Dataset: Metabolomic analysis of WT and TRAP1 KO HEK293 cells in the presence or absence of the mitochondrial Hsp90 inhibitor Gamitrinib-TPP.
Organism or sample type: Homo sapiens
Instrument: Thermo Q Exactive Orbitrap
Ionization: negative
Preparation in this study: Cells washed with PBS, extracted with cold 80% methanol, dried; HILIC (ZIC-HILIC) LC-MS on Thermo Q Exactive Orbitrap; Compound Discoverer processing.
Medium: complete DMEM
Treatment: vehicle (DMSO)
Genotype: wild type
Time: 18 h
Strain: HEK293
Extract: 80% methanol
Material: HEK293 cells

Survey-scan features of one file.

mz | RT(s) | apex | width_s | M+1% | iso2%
323.029 | 898 | 2.9e4 | 8 | - | -
347.919 | 898 | 2.7e4 | 8 | - | -
314.880 | 899 | 2.5e5 | 14 | - | -
408.880 | 899 | 1.1e5 | 13 | - | -
313.891 | 899 | 9.1e4 | 13 | - | -
236.903 | 899 | 7.6e4 | 17 | - | -
294.881 | 899 | 6.3e4 | 13 | - | -
356.899 | 899 | 6.1e4 | 18 | - | -
349.912 | 899 | 5.1e4 | 13 | - | -
338.887 | 899 | 4.1e4 | 13 | - | -
437.142 | 899 | 4.1e4 | 9 | - | -
260.910 | 899 | 3.8e4 | 87 | - | -
315.880 | 899 | 3.0e4 | 8 | - | -
203.056 | 899 | 2.9e4 | 14 | - | -
337.899 | 899 | 2.7e4 | 5 | - | -
175.947 | 900 | 2.0e5 | 20 | - | -
426.891 | 900 | 1.0e5 | 12 | - | -
235.913 | 900 | 9.0e4 | 13 | - | -
390.869 | 900 | 8.4e4 | 13 | - | -
176.951 | 900 | 6.4e4 | 16 | - | -
374.847 | 900 | 6.1e4 | 14 | - | -
278.921 | 900 | 5.4e4 | 78 | - | -
221.060 | 900 | 3.5e4 | 95 | - | -
350.909 | 900 | 3.1e4 | 10 | - | -
366.937 | 900 | 3.0e4 | 11 | - | -
292.924 | 900 | 2.7e4 | 20 | - | -
176.936 | 902 | 2.9e5 | 45 | - | -
176.944 | 902 | 1.3e5 | 20 | - | -
288.960 | 902 | 3.4e4 | 13 | - | -
579.957 | 903 | 3.4e4 | 10 | - | -
290.968 | 904 | 1.9e5 | 14 | - | -
251.470 | 904 | 1.1e5 | 16 | - | -
363.035 | 904 | 6.2e4 | 13 | - | -
155.009 | 904 | 3.3e4 | 35 | - | -
296.999 | 904 | 2.9e4 | 33 | - | -
164.036 | 906 | 3.1e4 | 81 | - | -
96.973 | 906 | 2.9e4 | 31 | - | -
423.126 | 907 | 2.4e5 | 16 | 20 | -
503.960 | 907 | 1.3e5 | 21 | - | -
300.458 | 907 | 7.3e4 | 18 | - | -
